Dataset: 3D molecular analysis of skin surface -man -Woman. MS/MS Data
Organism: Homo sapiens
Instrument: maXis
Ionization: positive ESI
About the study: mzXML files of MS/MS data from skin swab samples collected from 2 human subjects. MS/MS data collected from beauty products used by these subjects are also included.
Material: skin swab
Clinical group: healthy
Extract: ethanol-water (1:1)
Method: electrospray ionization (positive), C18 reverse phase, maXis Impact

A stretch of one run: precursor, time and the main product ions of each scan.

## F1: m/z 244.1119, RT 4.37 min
97.104; 49
109.065; 40
135.120; 50
151.827; 38
167.139; 41
169.127; 100
171.099; 80
189.117; 47
197.157; 40
201.087; 49
203.066; 37
211.091; 39
213.123; 44
225.145; 40

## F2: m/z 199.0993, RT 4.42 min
87.038; 29
95.088; 34
97.106; 100
109.107; 61
114.002; 80
125.099; 85
129.892; 78
135.090; 80
153.092; 68
179.083; 49
181.160; 76
181.987; 75
182.966; 80
192.099; 81

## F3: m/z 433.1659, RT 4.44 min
97.104; 16
125.097; 17
132.070; 11
171.102; 19
222.127; 10
227.129; 94
228.133; 22
245.140; 53
254.799; 11
397.224; 57
398.224; 12
415.234; 100
416.239; 35
417.251; 13

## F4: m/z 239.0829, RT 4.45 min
88.081; 62
95.090; 64
103.125; 58
131.002; 49
137.962; 69
140.149; 60
177.091; 100
178.112; 59
191.018; 60
205.125; 58
206.038; 54
210.112; 57
211.068; 56
223.128; 56

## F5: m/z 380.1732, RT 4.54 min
100.984; 66
177.054; 75
204.074; 73
217.207; 68
227.165; 72
229.149; 69
230.876; 66
254.136; 100
304.195; 68
308.218; 71
324.106; 82
347.287; 75
362.221; 75
368.322; 72

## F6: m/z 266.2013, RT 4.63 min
99.083; 64
113.968; 66
124.124; 100
193.123; 83
206.127; 69
219.159; 72
223.116; 76
229.228; 72
231.054; 100
231.181; 66
236.241; 74
251.199; 72
259.020; 81
264.063; 76

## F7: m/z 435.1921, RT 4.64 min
295.206; 51
296.216; 36
301.183; 39
317.178; 37
360.178; 53
365.771; 45
373.135; 37
374.228; 70
384.090; 36
390.199; 37
410.757; 37
428.363; 37
432.869; 60
433.255; 100

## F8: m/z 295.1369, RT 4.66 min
105.074; 33
121.098; 34
143.131; 36
153.129; 30
160.140; 63
236.097; 31
237.154; 40
251.131; 33
257.258; 43
272.125; 40
275.224; 44
275.795; 31
293.175; 73
293.248; 100

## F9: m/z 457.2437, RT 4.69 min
127.992; 38
132.103; 43
160.988; 41
297.680; 38
308.225; 58
383.225; 38
383.288; 40
384.270; 37
403.225; 36
411.149; 43
437.284; 36
439.232; 100
454.291; 36
455.234; 42

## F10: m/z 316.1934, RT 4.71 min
105.074; 20
107.089; 19
145.852; 17
186.975; 21
223.207; 33
245.068; 18
255.016; 16
267.148; 16
272.181; 17
281.149; 19
293.158; 16
297.234; 16
298.240; 100
299.248; 17

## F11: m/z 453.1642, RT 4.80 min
91.055; 95
134.090; 88
135.083; 98
159.124; 82
251.134; 81
276.129; 100
285.854; 96
309.179; 84
311.103; 82
375.268; 88
383.202; 81
424.250; 82
437.323; 91
450.261; 82

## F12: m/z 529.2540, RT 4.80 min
109.082; 100
123.082; 75
133.117; 84
165.094; 79
165.133; 86
166.088; 94
199.126; 97
302.292; 79
305.171; 73
319.127; 79
358.156; 92
367.112; 79
509.312; 84
513.378; 79

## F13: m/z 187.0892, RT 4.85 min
125.102; 86
125.989; 100
144.078; 80
162.956; 63
170.093; 80
184.928; 61

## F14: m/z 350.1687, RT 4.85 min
105.072; 100
111.084; 61
112.028; 63
152.021; 93
167.111; 65
189.164; 61
199.149; 61
240.118; 73
249.101; 73
263.130; 71
282.074; 79
312.302; 69
348.191; 69
348.342; 63

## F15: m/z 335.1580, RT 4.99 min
98.992; 62
112.993; 62
160.821; 58
177.115; 70
223.146; 78
251.241; 57
274.115; 59
279.080; 57
299.234; 69
316.290; 100
327.159; 64
333.060; 59
333.174; 58
333.205; 90

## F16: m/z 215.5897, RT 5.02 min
113.989; 53
116.148; 58
131.004; 77
138.960; 63
153.058; 74
163.157; 100
169.955; 51
172.097; 65
175.005; 89
187.994; 56
197.171; 56
198.966; 77
203.100; 74
213.143; 67

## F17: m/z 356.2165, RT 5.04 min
109.065; 34
129.113; 32
235.218; 32
245.226; 49
281.248; 47
282.288; 35
292.215; 35
299.257; 100
299.296; 46
300.254; 34
301.266; 33
313.125; 34
338.276; 52
340.239; 35

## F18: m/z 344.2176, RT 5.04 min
119.092; 100
130.128; 64
224.104; 62
240.269; 87
263.084; 97
285.203; 70
286.204; 61
288.251; 94
303.020; 67
308.218; 70
310.222; 64
313.192; 65
324.196; 72
327.184; 64

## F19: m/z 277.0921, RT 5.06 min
121.089; 82
151.075; 73
155.111; 100
189.048; 90
192.774; 55
204.148; 76
211.125; 84
229.994; 63
230.196; 90
237.117; 90
245.065; 90
275.062; 69
275.167; 80
277.092; 88

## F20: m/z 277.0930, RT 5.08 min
104.901; 96
123.139; 91
152.118; 85
155.105; 87
163.984; 67
171.127; 78
196.135; 100
199.154; 83
211.205; 80
219.091; 74
237.083; 72
245.071; 87
257.265; 87
260.293; 100

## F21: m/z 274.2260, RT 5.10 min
100.115; 12
109.109; 14
110.119; 10
129.066; 12
165.138; 12
169.981; 12
179.184; 15
209.126; 14
221.188; 10
226.259; 12
229.158; 15
238.246; 16
256.263; 100
272.194; 14

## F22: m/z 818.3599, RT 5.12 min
129.079; 59
184.074; 85
211.070; 69
270.090; 84
289.127; 65
307.027; 65
405.214; 100
418.253; 64
439.111; 62
493.250; 65
650.800; 61
695.449; 61
747.510; 65
801.483; 62

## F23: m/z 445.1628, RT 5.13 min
147.113; 71
171.143; 93
187.067; 100
227.129; 72
275.134; 71
303.217; 69
319.863; 74
337.842; 76
365.284; 75
369.239; 78
428.334; 85
434.237; 81
435.756; 72
443.235; 87

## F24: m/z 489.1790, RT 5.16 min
132.102; 61
152.863; 59
222.136; 70
238.086; 57
241.136; 60
267.145; 61
363.411; 59
390.730; 68
401.273; 57
469.342; 61
478.286; 100
486.776; 63
487.269; 90
487.298; 78

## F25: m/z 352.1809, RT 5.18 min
135.113; 67
244.221; 73
259.180; 76
261.223; 100
267.080; 81
269.185; 82
279.229; 87
289.157; 72
293.195; 67
294.058; 72
308.267; 67
312.136; 64
318.270; 91
333.158; 66

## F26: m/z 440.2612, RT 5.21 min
177.059; 98
177.080; 76
213.088; 83
226.970; 85
230.072; 93
256.288; 87
297.255; 80
329.059; 80
351.017; 98
381.229; 89
391.234; 98
412.183; 100
422.248; 94
425.309; 78

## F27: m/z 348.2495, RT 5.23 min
96.050; 53
153.137; 49
189.098; 53
235.212; 46
251.093; 47
267.285; 54
273.835; 48
282.703; 45
303.186; 52
328.250; 44
329.673; 51
330.295; 100
331.290; 53
346.312; 76

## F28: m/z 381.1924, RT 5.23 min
96.096; 79
126.056; 73
215.185; 82
249.116; 96
255.929; 100
288.126; 79
293.172; 84
321.203; 82
325.153; 82
335.206; 75
337.162; 95
338.974; 86
346.235; 77
379.256; 80

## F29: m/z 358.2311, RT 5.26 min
121.105; 61
132.109; 78
157.055; 65
175.150; 81
201.052; 61
201.798; 65
264.238; 65
300.225; 65
313.263; 65
326.129; 77
327.238; 65
340.255; 100
340.287; 68
355.337; 64

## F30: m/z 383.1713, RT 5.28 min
121.105; 21
181.057; 22
183.100; 25
230.130; 22
243.013; 23
256.129; 22
291.226; 21
307.921; 24
321.125; 24
323.232; 22
336.191; 36
342.169; 26
344.142; 23
381.260; 100

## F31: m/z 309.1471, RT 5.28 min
119.888; 59
125.019; 56
165.054; 55
178.139; 52
186.202; 59
189.237; 65
203.884; 58
231.172; 52
263.197; 49
291.192; 49
293.195; 59
293.857; 49
307.146; 58
307.223; 100

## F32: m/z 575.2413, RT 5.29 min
125.105; 91
163.121; 85
175.118; 82
204.146; 75
250.248; 82
267.825; 90
278.190; 76
293.216; 78
337.133; 78
340.173; 75
526.505; 75
555.341; 79
558.358; 82
573.286; 100

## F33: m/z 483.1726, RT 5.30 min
93.079; 69
96.051; 64
151.080; 81
169.110; 100
216.018; 72
243.050; 67
259.167; 73
324.392; 77
342.095; 92
358.220; 69
376.232; 69
394.216; 84
461.117; 70
481.313; 100

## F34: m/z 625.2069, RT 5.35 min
135.081; 44
151.111; 44
199.177; 65
287.157; 44
299.110; 40
327.209; 58
347.157; 42
353.209; 46
415.231; 44
589.205; 42
609.447; 45
622.865; 100
623.302; 60
623.342; 71

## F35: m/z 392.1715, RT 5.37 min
131.002; 85
131.084; 76
155.088; 71
185.158; 69
193.062; 97
207.145; 73
273.108; 95
295.182; 78
297.200; 78
331.195; 69
337.235; 73
348.185; 81
359.261; 100
378.161; 78

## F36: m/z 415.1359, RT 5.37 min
82.091; 16
107.089; 17
117.074; 17
119.088; 100
120.093; 16
125.066; 22
135.081; 23
184.079; 16
225.133; 17
229.074; 18
282.137; 17
325.221; 18
407.689; 17
413.283; 16

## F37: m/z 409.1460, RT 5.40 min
104.040; 31
110.073; 26
187.083; 28
221.155; 29
245.149; 28
253.138; 29
285.797; 29
340.173; 30
361.282; 26
364.171; 26
389.265; 26
406.272; 30
407.197; 33
407.243; 100

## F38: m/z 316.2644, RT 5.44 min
91.057; 75
136.008; 79
169.129; 76
203.103; 94
252.268; 100
261.145; 90
279.227; 85
280.272; 72
282.281; 78
296.226; 70
297.142; 82
298.258; 79
299.107; 78
300.293; 73

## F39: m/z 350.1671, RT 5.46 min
142.905; 71
177.114; 100
196.088; 71
201.171; 72
202.171; 71
214.103; 74
229.204; 68
275.207; 68
278.114; 71
293.186; 99
312.140; 69
315.260; 78
330.696; 66
333.275; 68

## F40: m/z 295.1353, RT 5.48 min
125.117; 21
149.896; 23
160.138; 100
160.161; 19
181.126; 23
237.110; 22
238.935; 23
252.204; 19
265.197; 21
266.066; 24
277.230; 41
293.118; 23
293.213; 31
293.244; 44

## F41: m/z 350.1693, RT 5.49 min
135.088; 68
147.116; 82
157.100; 75
169.121; 70
221.164; 93
234.126; 73
237.224; 79
267.171; 73
291.168; 100
297.234; 75
306.216; 68
311.107; 66
318.143; 79
348.145; 79

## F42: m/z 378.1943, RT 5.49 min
109.067; 95
118.045; 84
167.113; 80
192.189; 89
254.047; 77
273.118; 96
282.108; 86
285.141; 77
301.100; 87
315.090; 79
361.271; 87
362.164; 82
368.693; 100
376.241; 95

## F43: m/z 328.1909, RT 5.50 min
109.105; 63
137.140; 61
154.091; 59
161.137; 75
179.147; 59
193.170; 70
194.128; 67
196.105; 79
197.121; 59
253.215; 100
266.248; 72
285.274; 79
298.258; 74
311.244; 59

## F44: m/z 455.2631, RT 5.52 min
135.120; 38
144.928; 38
165.094; 33
185.045; 31
272.155; 35
325.088; 34
326.846; 33
328.157; 33
337.203; 31
372.129; 34
435.219; 31
436.276; 33
453.241; 35
455.260; 100

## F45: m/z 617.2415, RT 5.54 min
155.098; 35
175.094; 33
254.209; 34
282.279; 73
283.283; 72
300.298; 78
321.985; 34
322.279; 67
337.116; 35
377.171; 47
381.198; 38
419.080; 42
601.354; 44
615.336; 100

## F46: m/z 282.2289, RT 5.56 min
105.072; 82
123.119; 77
163.108; 79
164.035; 81
164.990; 79
171.956; 91
179.179; 74
198.111; 81
223.065; 100
233.083; 86
257.740; 89
263.162; 81
264.271; 77
266.280; 88

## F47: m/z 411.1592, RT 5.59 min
109.071; 79
138.156; 63
169.152; 68
195.119; 66
203.095; 67
221.161; 73
225.052; 67
241.087; 67
323.239; 84
335.177; 100
338.344; 66
371.158; 64
408.168; 63
409.275; 73

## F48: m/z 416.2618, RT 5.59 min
119.091; 89
153.055; 100
207.145; 83
213.097; 94
222.053; 73
227.069; 76
227.126; 77
241.177; 74
261.190; 79
318.150; 85
327.717; 76
352.978; 97
361.199; 83
379.316; 89

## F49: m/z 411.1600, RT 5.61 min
88.075; 80
166.093; 83
175.160; 77
211.097; 70
271.151; 80
282.007; 81
292.171; 100
301.100; 73
319.130; 86
321.042; 86
356.204; 92
363.354; 97
391.230; 73
409.288; 81

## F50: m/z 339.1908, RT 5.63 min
95.063; 14
119.094; 10
148.052; 9
206.055; 10
217.040; 9
227.048; 11
229.068; 8
241.146; 8
254.145; 10
259.202; 10
324.307; 9
337.106; 100
337.213; 11
337.239; 17

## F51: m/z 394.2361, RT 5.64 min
110.019; 63
110.073; 77
123.049; 49
156.077; 100
191.106; 45
308.113; 64
311.126; 75
335.250; 67
342.195; 47
344.814; 49
350.179; 57
360.197; 55
377.295; 59
379.240; 45

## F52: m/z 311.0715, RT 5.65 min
142.944; 60
171.143; 50
181.126; 48
199.070; 41
205.088; 39
217.113; 41
219.206; 41
241.075; 41
250.138; 52
264.895; 49
277.208; 48
278.260; 44
293.207; 100
296.326; 52

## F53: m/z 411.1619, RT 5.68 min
131.072; 74
137.962; 62
193.159; 68
195.815; 61
250.945; 58
274.102; 66
274.937; 57
291.154; 64
295.220; 56
296.216; 58
311.128; 60
337.111; 52
408.329; 70
409.257; 100

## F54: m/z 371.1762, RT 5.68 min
85.035; 70
171.105; 100
184.066; 65
223.149; 67
231.027; 79
262.975; 51
277.222; 54
284.026; 52
308.151; 84
311.130; 59
345.158; 59
352.320; 51
353.187; 56
369.305; 81

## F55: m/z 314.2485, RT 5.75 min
97.112; 13
121.107; 12
149.061; 31
149.139; 13
190.062; 15
218.114; 13
238.117; 13
278.290; 18
279.287; 12
282.128; 13
295.234; 11
296.297; 100
297.304; 27
312.295; 13

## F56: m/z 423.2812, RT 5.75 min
154.895; 40
171.114; 45
197.951; 39
279.150; 40
296.206; 46
320.295; 100
329.156; 55
336.275; 48
339.209; 43
367.940; 41
376.210; 65
407.272; 40
412.256; 45
421.296; 50

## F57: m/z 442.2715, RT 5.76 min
109.113; 96
135.002; 89
154.942; 81
189.021; 98
202.081; 93
214.059; 94
235.120; 89
278.110; 83
292.116; 100
395.244; 81
396.702; 85
439.239; 83
439.762; 81
440.266; 87

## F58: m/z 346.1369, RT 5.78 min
151.016; 58
177.131; 58
195.105; 66
226.132; 69
228.054; 77
229.134; 63
257.945; 73
280.205; 74
284.305; 71
327.195; 58
328.124; 60
330.189; 82
343.341; 100
344.308; 95

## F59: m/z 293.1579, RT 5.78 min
141.089; 36
145.114; 39
147.080; 35
149.139; 36
151.114; 52
160.135; 100
163.124; 50
171.107; 42
194.109; 43
195.175; 40
232.157; 36
239.951; 38
253.169; 48
291.195; 63

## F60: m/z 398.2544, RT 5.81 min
95.086; 81
189.120; 100
209.049; 96
265.219; 79
297.310; 92
340.092; 85
355.127; 74
364.178; 98
383.280; 75
395.276; 75
395.747; 81
396.282; 74
396.741; 96
398.249; 89
